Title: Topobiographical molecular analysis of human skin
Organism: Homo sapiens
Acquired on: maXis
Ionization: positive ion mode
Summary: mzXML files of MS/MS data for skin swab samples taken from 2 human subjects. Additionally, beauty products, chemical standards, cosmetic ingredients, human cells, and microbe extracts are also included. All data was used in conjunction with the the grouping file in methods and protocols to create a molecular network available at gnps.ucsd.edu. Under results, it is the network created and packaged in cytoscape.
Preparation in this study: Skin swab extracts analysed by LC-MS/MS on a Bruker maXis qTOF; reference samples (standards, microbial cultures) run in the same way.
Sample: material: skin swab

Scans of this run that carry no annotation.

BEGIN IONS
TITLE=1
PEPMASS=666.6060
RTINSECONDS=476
145.1214 100
663.4960 43
289.2342 32
649.5143 26
365.1416 25
217.1822 24
361.3003 15
146.1248 14
325.2041 13
662.4956 12
END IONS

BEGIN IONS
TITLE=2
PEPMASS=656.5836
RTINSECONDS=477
639.5046 100
640.5093 51
133.0857 25
177.1117 18
415.2550 15
357.3356 15
313.3089 12
641.5096 12
265.1650 11
221.1378 10
END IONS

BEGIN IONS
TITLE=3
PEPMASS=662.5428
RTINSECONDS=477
659.5391 100
658.5338 72
289.2376 36
660.5425 31
278.1945 29
129.0855 28
487.9985 27
659.4897 26
231.1929 25
323.2528 25
END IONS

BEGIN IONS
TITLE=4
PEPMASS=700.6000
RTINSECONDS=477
683.5322 100
684.5299 50
343.1548 41
542.4464 40
283.2597 33
313.3090 33
337.1031 32
459.2770 26
353.2140 23
685.5284 22
END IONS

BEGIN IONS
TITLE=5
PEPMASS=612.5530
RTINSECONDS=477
595.4764 100
596.4823 54
371.2260 20
313.3112 20
597.4829 15
221.1388 13
177.1111 12
133.0856 11
265.1639 10
337.1046 7
END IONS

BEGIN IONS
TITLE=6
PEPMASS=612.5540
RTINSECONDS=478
595.4785 100
596.4812 32
371.2284 14
177.1125 12
313.3088 12
133.0867 10
357.3368 9
597.4833 8
221.1398 6
265.1643 5
END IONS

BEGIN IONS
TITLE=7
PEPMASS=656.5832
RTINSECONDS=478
639.5052 100
640.5087 51
177.1130 22
313.3102 17
357.3369 17
221.1349 14
415.2531 13
133.0860 12
338.1108 8
169.1898 7
END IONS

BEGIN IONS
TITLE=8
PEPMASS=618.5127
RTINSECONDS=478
615.5182 100
598.4897 49
616.5311 39
614.5142 37
214.1518 34
616.4058 34
107.0854 33
616.7070 33
447.3891 32
554.5939 32
END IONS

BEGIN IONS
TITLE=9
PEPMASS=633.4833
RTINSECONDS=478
286.2471 100
372.2630 100
365.1370 96
631.4609 93
564.9613 89
141.1084 86
133.0688 82
462.0963 82
619.2770 82
177.1163 79
END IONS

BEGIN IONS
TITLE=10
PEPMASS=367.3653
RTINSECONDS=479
365.1365 100
243.0977 6
145.1011 5
159.1150 5
173.1344 4
105.0664 4
255.2161 4
133.1037 3
119.0869 3
213.1675 3
END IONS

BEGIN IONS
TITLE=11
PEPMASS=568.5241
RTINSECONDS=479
551.4529 100
552.4544 35
327.2008 20
133.0861 13
177.1119 11
553.4609 8
221.1372 8
357.3344 7
313.3081 7
265.1670 4
END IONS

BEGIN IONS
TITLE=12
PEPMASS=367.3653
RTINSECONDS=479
365.1364 100
111.1165 4
159.1184 4
257.2210 4
105.0692 4
133.0997 4
243.1033 4
247.2413 4
145.1003 3
187.1515 3
END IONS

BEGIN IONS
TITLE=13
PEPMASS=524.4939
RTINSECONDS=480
507.4248 100
508.4288 32
283.1746 17
133.0859 11
177.1119 10
313.3098 8
509.4353 8
357.3357 5
314.3100 5
265.1638 4
END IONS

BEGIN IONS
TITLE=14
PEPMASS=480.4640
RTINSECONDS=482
463.3994 100
464.4024 28
239.1493 24
133.0853 14
177.1118 9
240.1534 7
465.4058 6
313.3091 6
357.3381 5
225.2565 5
END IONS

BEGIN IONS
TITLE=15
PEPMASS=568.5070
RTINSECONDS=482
551.4518 100
552.4539 40
133.0844 32
327.2059 25
553.4521 23
265.1561 22
239.1441 19
553.4836 13
328.2009 12
155.0992 12
END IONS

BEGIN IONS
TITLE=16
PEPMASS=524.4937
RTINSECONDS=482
507.4255 100
508.4294 30
283.1752 18
133.0850 14
357.3344 9
177.1113 8
221.1376 8
313.3108 8
284.1745 7
509.4240 7
END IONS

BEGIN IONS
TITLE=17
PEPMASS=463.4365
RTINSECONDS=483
239.1478 100
133.0865 96
177.1108 57
240.1529 23
151.0975 22
313.3078 17
169.1993 14
195.1202 13
455.8134 11
148.1178 11
END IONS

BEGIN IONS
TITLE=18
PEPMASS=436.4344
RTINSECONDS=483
419.3731 100
195.1227 30
420.3763 19
133.0851 9
177.1136 8
196.1267 5
313.3083 4
421.3771 3
89.0578 2
125.1322 2
END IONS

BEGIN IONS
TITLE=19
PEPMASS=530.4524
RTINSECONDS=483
365.1922 100
283.2676 74
341.2697 66
183.1357 63
200.9911 63
327.2937 63
492.3957 63
258.2059 61
287.1389 61
337.1046 61
END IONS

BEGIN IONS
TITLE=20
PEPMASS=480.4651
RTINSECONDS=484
463.3999 100
239.1487 26
464.4028 25
133.0853 25
177.1115 13
313.3081 7
465.4044 4
221.1375 4
269.2844 3
178.1150 3
END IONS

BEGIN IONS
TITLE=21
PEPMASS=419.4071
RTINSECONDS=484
195.1234 100
133.0856 41
177.1136 20
141.1620 18
169.1974 11
171.1385 10
196.1297 9
107.0717 8
127.1484 8
269.2848 7
END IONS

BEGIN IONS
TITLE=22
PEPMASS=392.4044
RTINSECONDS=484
151.0974 100
375.3462 81
376.3502 23
133.0860 22
313.3087 9
141.1613 6
225.2582 6
152.0976 4
269.2826 4
377.3526 4
END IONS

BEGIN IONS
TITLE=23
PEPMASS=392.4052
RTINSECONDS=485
375.3469 100
151.0969 92
376.3511 27
133.0868 25
152.1005 9
313.3106 7
125.1335 4
141.1643 4
169.1962 3
127.1502 3
END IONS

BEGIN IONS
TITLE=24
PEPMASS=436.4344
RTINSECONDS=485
419.3719 100
195.1239 30
420.3757 25
177.1121 7
313.3136 7
133.0859 7
421.3818 5
357.3372 3
197.1259 3
178.1160 3
END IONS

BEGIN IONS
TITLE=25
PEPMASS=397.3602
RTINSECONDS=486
383.3769 100
118.0878 86
145.0963 71
373.3492 71
93.0660 68
123.0828 68
165.1615 68
195.1178 68
315.1717 68
395.3688 64
END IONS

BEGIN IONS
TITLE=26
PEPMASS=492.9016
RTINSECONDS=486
173.1532 100
214.1556 70
484.8480 60
481.8736 59
484.3507 57
490.3905 52
243.1764 51
115.1123 46
482.8889 40
490.8813 38
END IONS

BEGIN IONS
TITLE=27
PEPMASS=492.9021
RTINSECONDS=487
484.3460 100
481.8714 49
173.1525 48
482.3717 34
115.1120 31
484.8531 31
482.8720 30
261.2079 26
301.7197 24
490.3820 22
END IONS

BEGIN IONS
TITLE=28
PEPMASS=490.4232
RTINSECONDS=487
481.8687 100
484.3483 98
173.1534 77
482.3700 61
243.1750 45
484.8496 44
269.7166 33
214.1538 33
298.7471 33
233.1772 32
END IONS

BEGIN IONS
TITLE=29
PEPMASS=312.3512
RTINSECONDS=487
149.0596 100
105.0326 73
127.1164 23
157.0962 23
310.1223 23
268.2664 22
221.1497 21
257.1909 21
280.2007 21
310.3008 21
END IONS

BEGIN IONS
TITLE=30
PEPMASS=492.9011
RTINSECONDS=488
481.8693 100
484.3489 92
173.1543 88
484.8538 67
482.3754 63
115.1119 62
485.3491 55
490.3871 47
482.8725 45
490.8899 45
END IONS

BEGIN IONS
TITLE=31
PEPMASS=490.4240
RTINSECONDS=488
484.3453 100
481.8703 94
482.3696 89
484.8528 39
173.1520 36
231.1975 27
482.8741 21
272.1916 19
298.7499 18
269.7182 17
END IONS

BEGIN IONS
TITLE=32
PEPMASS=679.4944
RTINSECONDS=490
365.1356 100
337.1056 65
366.1420 34
338.1064 11
367.1327 6
339.1159 5
105.0725 4
533.3614 4
297.1740 4
379.2578 4
END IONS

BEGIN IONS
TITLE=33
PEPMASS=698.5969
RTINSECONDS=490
311.2937 100
312.2965 22
681.5119 15
244.1696 11
186.1210 10
505.3225 10
694.9792 10
159.0787 9
524.8325 9
308.2323 9
END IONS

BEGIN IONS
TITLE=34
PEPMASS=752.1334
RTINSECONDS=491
117.0906 100
173.1546 87
750.5716 58
337.0995 48
665.4984 48
749.4777 45
207.1114 42
133.0849 39
163.0934 39
231.1954 39
END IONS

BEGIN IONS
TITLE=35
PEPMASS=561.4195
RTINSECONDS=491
355.2795 100
168.1078 79
336.9898 74
177.1189 66
117.1025 63
149.0607 63
175.1339 61
137.1406 58
157.0914 58
215.1304 58
END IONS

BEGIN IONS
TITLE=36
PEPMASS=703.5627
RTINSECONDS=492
365.1357 100
366.1408 12
700.4941 7
343.1549 5
133.0843 5
177.1108 5
361.1888 4
163.0732 4
291.2300 4
401.2282 3
END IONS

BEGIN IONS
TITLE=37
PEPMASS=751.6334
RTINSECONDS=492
749.4850 100
365.1316 35
337.0989 27
115.1111 24
743.5624 24
749.3989 22
367.1403 21
748.4597 21
749.5759 20
231.1930 19
END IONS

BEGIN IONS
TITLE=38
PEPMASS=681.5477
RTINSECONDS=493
365.1360 100
337.1056 39
366.1393 23
338.1063 13
367.1385 6
679.4491 6
133.0865 4
117.0891 4
679.4860 3
374.2525 2
END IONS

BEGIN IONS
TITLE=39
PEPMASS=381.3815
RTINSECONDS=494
133.1009 100
159.1198 84
147.1148 69
255.2112 65
261.2531 56
275.2728 52
175.1491 47
213.1673 47
363.3067 47
157.1030 46
END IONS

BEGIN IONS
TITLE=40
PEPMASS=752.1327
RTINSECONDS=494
749.4814 100
750.4874 44
365.1315 33
173.1552 29
231.1931 29
337.1027 27
174.1547 25
493.2391 25
268.1169 24
743.0598 24
END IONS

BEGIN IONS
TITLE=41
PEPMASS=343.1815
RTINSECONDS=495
163.0760 100
105.0342 62
164.0807 15
341.2651 9
231.0931 6
122.8535 6
134.0959 6
313.1208 5
318.0620 5
123.1181 5
END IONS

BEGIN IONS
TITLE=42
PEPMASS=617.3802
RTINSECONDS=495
615.4657 100
538.4712 98
606.9495 87
337.1046 73
607.4495 69
614.4819 55
265.1010 51
188.1008 47
199.1241 47
538.5109 47
END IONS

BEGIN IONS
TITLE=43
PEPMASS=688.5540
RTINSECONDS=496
415.2303 100
397.2211 77
653.4626 65
227.1292 63
483.3668 39
416.2332 31
654.4662 27
398.2238 26
484.3675 25
125.0966 20
END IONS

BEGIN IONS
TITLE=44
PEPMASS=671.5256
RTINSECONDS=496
415.2316 100
227.1281 97
397.2213 87
653.4665 82
483.3714 63
125.0962 33
416.2390 32
654.4718 29
484.3669 25
107.0869 25
END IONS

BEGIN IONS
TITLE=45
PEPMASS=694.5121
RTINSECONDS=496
381.1082 100
686.0212 62
692.5018 58
125.0971 54
211.0895 52
399.2218 45
692.4673 43
415.8048 42
691.5456 42
142.1021 40
END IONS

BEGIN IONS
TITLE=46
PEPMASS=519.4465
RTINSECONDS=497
510.8935 100
511.3922 91
173.1538 48
513.3702 40
117.0905 32
269.7218 29
511.8901 28
231.1944 27
115.1106 25
513.8707 22
END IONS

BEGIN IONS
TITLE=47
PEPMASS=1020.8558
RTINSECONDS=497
231.1936 100
1005.7468 67
173.1558 62
1003.7645 60
125.0960 50
232.2006 50
101.0960 45
115.1101 45
1004.7451 45
187.0824 43
END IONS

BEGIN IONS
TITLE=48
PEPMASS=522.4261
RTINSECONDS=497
173.1551 100
510.8941 99
511.3910 81
513.3688 81
519.9078 78
272.1971 68
511.8958 55
520.4097 54
243.1788 44
519.4124 43
END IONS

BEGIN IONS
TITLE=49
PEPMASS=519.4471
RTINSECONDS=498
510.8919 100
511.3938 47
173.1533 33
513.3680 31
511.8934 21
513.8700 18
243.1780 18
233.1726 18
231.1959 18
512.3996 16
END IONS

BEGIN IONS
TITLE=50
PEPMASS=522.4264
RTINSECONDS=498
513.3670 100
510.8878 86
519.4048 68
511.3919 61
513.8713 57
115.1119 56
173.1539 56
519.9044 48
231.1961 37
520.4050 34
END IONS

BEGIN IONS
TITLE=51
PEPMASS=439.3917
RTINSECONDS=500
135.1153 100
107.0869 88
215.1392 67
145.1035 59
149.0940 53
121.1027 48
133.0995 48
189.1623 45
118.0771 39
215.1771 36
END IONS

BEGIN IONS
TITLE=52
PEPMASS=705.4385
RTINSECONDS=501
365.1360 100
366.1414 23
585.4343 20
586.4456 6
367.1394 6
703.4868 5
343.1620 4
587.4385 4
109.0987 3
239.0857 3
END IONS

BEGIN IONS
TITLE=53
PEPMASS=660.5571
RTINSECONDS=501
625.4648 100
387.2372 83
369.2281 67
483.3662 41
227.1297 41
245.1356 41
455.3684 39
388.2369 37
125.0977 36
643.4785 31
END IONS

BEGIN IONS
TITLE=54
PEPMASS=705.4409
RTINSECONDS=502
365.1364 100
585.4336 28
366.1424 22
586.4392 15
703.4988 11
163.0722 7
287.1459 5
239.0845 5
265.1108 5
283.1159 5
END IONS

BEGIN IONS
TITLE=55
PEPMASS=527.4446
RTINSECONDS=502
524.3600 100
524.8613 84
525.3636 73
519.8852 56
521.3676 54
133.0848 50
518.8915 41
519.3887 38
511.3987 29
341.3104 23
END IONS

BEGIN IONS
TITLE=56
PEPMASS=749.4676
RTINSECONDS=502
629.4576 100
630.4596 62
269.7165 57
687.4540 40
337.1031 33
231.1959 32
747.4710 31
405.3136 29
289.2416 28
173.1552 28
END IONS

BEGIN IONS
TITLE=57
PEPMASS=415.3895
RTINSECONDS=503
397.3424 100
97.0669 61
123.0805 59
160.0858 59
109.1027 57
231.1776 53
232.2156 53
141.0912 51
160.9371 51
267.0532 51
END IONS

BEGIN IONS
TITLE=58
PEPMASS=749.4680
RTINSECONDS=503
630.4640 100
629.4576 85
117.0938 68
173.1554 49
347.2791 47
746.6450 39
231.1966 37
289.2419 33
743.0556 29
215.1653 27
END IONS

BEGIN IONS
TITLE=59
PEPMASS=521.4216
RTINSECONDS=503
173.1544 100
175.1318 84
115.1100 53
117.0907 42
115.0781 40
215.1682 39
330.7449 36
243.1740 35
387.2794 35
427.2976 35
END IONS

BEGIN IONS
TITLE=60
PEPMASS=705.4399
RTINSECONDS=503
365.1354 100
366.1397 25
163.0759 8
703.4985 8
585.4354 7
586.4317 7
343.1721 5
367.1404 5
95.0889 5
100.0909 5
END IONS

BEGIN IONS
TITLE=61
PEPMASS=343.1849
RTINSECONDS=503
163.0751 100
105.0337 54
164.0818 14
117.0680 6
177.0526 6
228.1705 6
189.0946 6
106.0356 5
153.0951 5
203.0314 5
END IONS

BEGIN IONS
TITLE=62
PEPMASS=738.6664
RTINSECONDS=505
145.1223 100
289.2361 38
217.1816 35
722.5958 13
365.1309 12
736.5470 12
721.5751 11
117.0911 11
361.2918 11
735.5148 11
END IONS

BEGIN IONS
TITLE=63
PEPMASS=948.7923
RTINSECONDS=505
931.6686 100
946.6835 91
932.6978 76
946.5290 74
205.0478 68
834.6758 68
928.6432 65
527.2171 62
635.3657 62
729.4992 62
END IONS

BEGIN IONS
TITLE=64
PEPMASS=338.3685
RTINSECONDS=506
321.3148 100
303.3052 43
322.3189 36
100.0777 29
149.1321 27
139.1515 24
198.1838 22
254.2505 22
97.1032 20
226.2138 19
END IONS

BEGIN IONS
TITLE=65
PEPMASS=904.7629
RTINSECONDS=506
888.6715 100
887.6620 89
177.1202 78
799.5837 70
889.6741 70
173.1329 65
239.1687 65
299.1033 65
569.3741 65
123.0431 62
END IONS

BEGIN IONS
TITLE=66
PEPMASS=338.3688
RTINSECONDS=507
321.3148 100
303.3034 64
121.1012 61
163.1449 51
282.2809 50
100.0771 48
111.1179 46
304.3038 46
111.0825 41
219.2117 41
END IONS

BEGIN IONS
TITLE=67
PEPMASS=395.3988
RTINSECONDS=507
159.1180 100
119.0863 81
133.1008 79
145.1006 79
131.0848 69
289.2896 60
147.1179 58
187.1467 58
241.1937 58
157.1022 56
END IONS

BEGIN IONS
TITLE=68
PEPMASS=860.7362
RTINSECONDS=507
843.6378 100
518.3347 63
844.6665 59
261.1439 55
451.2281 53
489.3623 53
177.1130 51
191.1067 49
147.1178 45
208.8977 45
END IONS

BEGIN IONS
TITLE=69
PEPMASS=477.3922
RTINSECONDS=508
183.1370 100
204.1861 96
149.1408 92
337.0987 88
173.1381 85
212.1691 85
463.3876 85
94.0661 81
203.1108 81
283.2544 81
END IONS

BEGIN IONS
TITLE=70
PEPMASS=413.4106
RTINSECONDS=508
395.3671 100
411.3620 31
396.3703 30
159.1159 26
301.1398 26
273.2197 21
121.0996 15
302.1444 15
147.1145 13
173.1338 13
END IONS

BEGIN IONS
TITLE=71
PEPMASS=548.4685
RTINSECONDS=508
539.9130 100
540.4171 90
173.1542 69
540.9150 47
298.7383 39
542.3833 34
542.8901 32
272.1984 26
214.1602 25
115.1133 22
END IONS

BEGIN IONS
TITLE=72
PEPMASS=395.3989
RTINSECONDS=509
145.1010 100
159.1173 58
133.1015 49
255.2094 32
117.0699 31
275.2723 29
147.1163 29
187.1493 27
157.1004 25
105.0685 24
END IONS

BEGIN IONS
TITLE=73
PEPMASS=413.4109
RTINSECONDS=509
395.3674 100
396.3695 50
159.1196 36
411.3604 18
105.0739 15
161.1325 14
213.1560 13
201.1637 13
131.0879 12
149.0947 10
END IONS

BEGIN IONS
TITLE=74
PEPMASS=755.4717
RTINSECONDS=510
365.1351 100
366.1384 27
751.6141 9
752.5685 8
753.5703 8
233.1772 8
367.1402 8
121.1035 7
231.1929 7
273.1992 6
END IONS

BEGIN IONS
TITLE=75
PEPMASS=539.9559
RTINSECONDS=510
173.1536 100
115.1101 38
269.7197 34
289.2332 28
231.1976 27
405.3258 24
272.1931 23
117.0905 23
243.1765 19
175.1305 18
END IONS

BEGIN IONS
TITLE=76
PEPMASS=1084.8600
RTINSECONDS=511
1080.8224 100
1079.8149 78
1081.8312 45
1082.8409 27
261.1088 20
309.2771 20
363.1250 19
1062.5153 19
1002.6647 17
736.4868 16
END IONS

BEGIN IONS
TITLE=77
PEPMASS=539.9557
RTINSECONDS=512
173.1532 100
231.1946 34
115.1120 25
269.7201 25
299.2363 24
538.4362 23
289.2373 21
405.3206 21
185.1315 21
298.7420 20
END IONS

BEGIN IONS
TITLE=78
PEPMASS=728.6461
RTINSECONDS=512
711.5631 100
337.1018 83
341.3406 40
221.1371 39
712.5685 37
570.4711 36
713.5609 34
384.2612 28
528.1445 27
215.9389 26
END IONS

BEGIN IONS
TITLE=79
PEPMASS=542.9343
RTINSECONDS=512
173.1535 100
243.1745 57
214.1546 56
540.4139 50
231.1952 47
233.1754 46
269.7149 43
115.1109 37
289.2360 31
539.9086 31
END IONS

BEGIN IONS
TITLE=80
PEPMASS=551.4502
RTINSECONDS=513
548.9293 100
540.4155 96
548.4249 95
173.1536 67
542.3905 66
539.9133 59
542.8914 55
549.4266 48
540.9141 30
231.1971 26
END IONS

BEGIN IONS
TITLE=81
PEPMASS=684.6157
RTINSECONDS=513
667.5331 100
668.5359 45
341.3416 33
366.1415 20
669.5543 19
385.3704 19
133.0863 18
682.5860 17
415.2451 17
236.1558 16
END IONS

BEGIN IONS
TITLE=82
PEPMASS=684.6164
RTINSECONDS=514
667.5344 100
668.5373 37
133.0861 27
341.3405 18
385.3708 18
623.5057 17
205.1447 17
579.4838 15
327.2050 15
227.1208 14
END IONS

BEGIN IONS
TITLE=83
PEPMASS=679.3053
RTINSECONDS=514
365.1366 100
337.1044 49
366.1394 15
338.1092 14
367.1412 13
339.1129 4
677.4517 4
676.4828 4
338.2795 3
364.1028 3
END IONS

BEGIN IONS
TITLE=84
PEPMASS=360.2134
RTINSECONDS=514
163.0757 100
105.0342 35
164.0785 13
106.0372 5
236.9876 2
END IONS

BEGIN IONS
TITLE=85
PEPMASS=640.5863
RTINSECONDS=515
623.5093 100
624.5134 55
341.3396 23
133.0861 19
371.2267 17
177.1147 15
221.1400 12
625.5055 11
385.3664 10
638.4514 10
END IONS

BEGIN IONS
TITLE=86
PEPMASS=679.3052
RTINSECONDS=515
365.1362 100
337.1029 44
366.1378 27
367.1429 6
338.1092 6
284.2733 6
676.6085 4
283.2621 3
675.4337 3
203.7914 3
END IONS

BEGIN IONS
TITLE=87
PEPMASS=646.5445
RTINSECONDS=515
337.1046 100
309.2755 54
233.1697 43
366.1300 31
259.0949 26
409.2910 24
349.7994 23
242.1852 22
446.8087 22
115.0547 21
END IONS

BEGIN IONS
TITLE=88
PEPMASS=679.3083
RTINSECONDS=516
365.1365 100
337.1045 44
366.1389 26
338.1070 6
283.2685 5
677.5092 4
677.6038 4
367.1463 3
145.0968 3
234.1649 3
END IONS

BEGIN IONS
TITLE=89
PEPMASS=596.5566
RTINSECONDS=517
579.4825 100
580.4867 27
327.2015 11
177.1108 11
385.3689 11
265.1654 11
341.3424 7
133.0868 7
581.4894 7
582.4795 6
END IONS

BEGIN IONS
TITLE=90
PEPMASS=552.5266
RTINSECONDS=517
535.4559 100
536.4588 64
283.1771 27
221.1380 14
537.4590 14
341.3418 13
385.3637 9
117.0875 7
177.1130 7
133.0867 7
END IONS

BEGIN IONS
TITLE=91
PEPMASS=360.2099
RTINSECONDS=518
163.0759 100
105.0332 23
164.0773 11
END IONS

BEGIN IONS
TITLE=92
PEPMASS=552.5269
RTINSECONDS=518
535.4567 100
536.4586 29
341.3417 18
177.1136 15
283.1758 15
537.4627 11
133.0875 7
214.1634 5
385.3640 5
302.7074 5
END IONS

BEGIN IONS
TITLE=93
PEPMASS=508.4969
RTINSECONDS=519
491.4311 100
492.4330 36
133.0865 12
239.1512 12
177.1120 9
341.3430 9
183.2070 5
448.4093 5
227.2377 5
155.1785 4
END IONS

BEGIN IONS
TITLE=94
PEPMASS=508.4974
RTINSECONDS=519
491.4289 100
492.4344 24
239.1492 21
133.0859 13
177.1095 11
493.4337 10
341.3437 7
221.1369 6
337.0972 6
476.4203 5
END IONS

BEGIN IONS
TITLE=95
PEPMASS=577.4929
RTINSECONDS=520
568.9340 100
571.4099 52
569.4321 45
173.1551 34
272.1982 28
115.1123 16
116.1149 16
570.4393 16
261.1053 15
269.7234 15
END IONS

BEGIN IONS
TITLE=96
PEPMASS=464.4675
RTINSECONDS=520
447.4035 100
195.1228 33
448.4101 18
133.0865 14
449.4099 8
177.1119 8
127.1486 7
447.4699 6
197.2264 6
207.1285 4
END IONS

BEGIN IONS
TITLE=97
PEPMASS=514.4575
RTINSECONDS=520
191.1068 100
122.1032 96
177.0902 96
427.3571 93
431.3904 85
105.0297 82
511.4369 82
243.1857 78
341.3067 78
256.2450 74
END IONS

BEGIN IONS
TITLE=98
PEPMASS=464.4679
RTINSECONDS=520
447.4044 100
195.1225 30
448.4048 23
133.0864 11
177.1112 7
341.3379 7
449.4094 4
113.1328 4
253.2906 4
155.1767 4
END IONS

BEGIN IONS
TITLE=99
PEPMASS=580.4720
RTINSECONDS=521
577.9495 100
577.4487 63
578.4496 49
569.4363 35
568.9348 32
571.9081 22
173.1541 18
569.9387 14
578.9563 13
571.4121 13
END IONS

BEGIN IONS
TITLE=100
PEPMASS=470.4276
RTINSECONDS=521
203.1788 100
316.1324 86
451.3294 86
238.1182 79
164.1156 76
128.0710 69
179.1781 69
235.2126 69
307.3009 65
END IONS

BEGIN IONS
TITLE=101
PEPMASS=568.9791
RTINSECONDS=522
173.1540 100
117.0904 56
233.1717 48
269.7191 47
115.1126 42
175.1327 34
270.2213 33
214.1564 29
231.1972 26
299.2440 22
END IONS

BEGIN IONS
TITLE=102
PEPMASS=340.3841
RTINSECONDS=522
163.0758 100
338.1084 81
105.0332 58
337.1089 14
116.1106 7
216.9188 7
296.1467 7
175.0374 6
231.1082 6
285.1481 6
END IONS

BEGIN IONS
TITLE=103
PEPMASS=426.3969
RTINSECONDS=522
305.2377 100
135.1201 96
185.0998 96
269.1875 96
343.2672 92
267.2126 88
351.2252 88
173.1146 84
287.2368 84
319.0698 84
END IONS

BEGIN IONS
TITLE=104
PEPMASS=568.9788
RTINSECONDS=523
173.1542 100
115.1106 55
231.1964 45
233.1760 42
298.7395 38
269.7216 37
117.0903 33
299.2487 33
327.7644 30
347.2820 30
END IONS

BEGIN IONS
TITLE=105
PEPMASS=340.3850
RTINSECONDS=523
163.0748 100
338.1093 63
105.0327 48
129.0742 9
303.2991 8
193.1654 7
274.9311 7
293.0345 6
END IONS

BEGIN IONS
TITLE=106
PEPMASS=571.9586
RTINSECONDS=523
173.1536 100
569.9385 67
214.1543 59
569.4317 51
269.7190 49
231.1940 49
272.1952 45
568.9321 43
233.1761 39
289.2427 28
END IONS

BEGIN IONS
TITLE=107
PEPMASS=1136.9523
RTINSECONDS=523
1103.2268 100
293.9781 96
115.1114 77
145.0992 77
195.0601 77
289.2453 77
1133.6791 77
226.9890 73
293.9133 73
589.4157 73
END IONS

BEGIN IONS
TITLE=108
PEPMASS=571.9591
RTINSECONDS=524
173.1530 100
569.4371 83
569.9411 61
568.9302 61
243.1767 38
231.1943 36
115.1111 35
269.7201 31
233.1731 30
117.0914 26
END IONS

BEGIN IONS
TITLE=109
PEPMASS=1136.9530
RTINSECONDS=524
231.1929 100
173.1509 59
109.0633 52
366.1617 50
117.0917 45
347.2791 45
630.4437 45
689.3002 45
268.1200 43
445.2466 43
END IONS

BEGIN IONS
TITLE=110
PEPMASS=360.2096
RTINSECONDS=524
163.0760 100
105.0337 46
164.0775 11
165.0807 3
149.0582 2
106.0348 2
END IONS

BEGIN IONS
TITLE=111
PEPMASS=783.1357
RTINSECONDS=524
365.1365 100
780.5941 85
781.0981 80
781.5895 54
366.1378 39
117.0915 17
337.0976 16
231.1910 15
173.1555 13
233.1765 13
END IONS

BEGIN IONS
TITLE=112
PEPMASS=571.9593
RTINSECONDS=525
173.1528 100
117.0917 56
568.9319 51
569.4361 51
569.9393 46
231.1953 45
298.7386 37
289.2374 33
115.1130 33
327.7616 27
END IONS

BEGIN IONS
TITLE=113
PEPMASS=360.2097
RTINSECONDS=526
163.0754 100
105.0331 35
164.0783 12
106.0363 5
END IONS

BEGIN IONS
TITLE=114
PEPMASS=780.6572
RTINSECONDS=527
365.1354 100
366.1358 26
337.1034 17
233.1768 11
173.1520 10
283.2644 9
778.6445 8
328.2513 7
777.5812 6
115.1136 6
END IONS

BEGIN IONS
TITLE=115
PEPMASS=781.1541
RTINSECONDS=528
365.1353 100
366.1398 17
337.1051 6
175.1301 6
233.1759 6
173.1544 5
115.1112 5
772.5856 5
779.5745 4
778.5984 4
END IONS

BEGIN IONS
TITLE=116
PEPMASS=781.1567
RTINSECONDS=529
365.1365 100
366.1387 10
115.1100 9
117.0901 8
173.1538 7
243.0997 6
337.1006 5
283.2644 5
367.1408 4
255.2341 4
END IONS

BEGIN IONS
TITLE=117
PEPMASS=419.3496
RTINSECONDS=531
149.0231 100
127.1510 24
293.1765 22
150.0257 20
337.1035 16
171.1382 15
294.1844 13
419.3514 13
97.1002 9
167.0299 9
END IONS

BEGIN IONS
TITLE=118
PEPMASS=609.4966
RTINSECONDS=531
606.9675 100
606.4637 95
607.4740 45
597.9494 39
598.4539 36
600.9363 28
598.9543 22
423.3570 17
600.4296 16
385.7942 15
END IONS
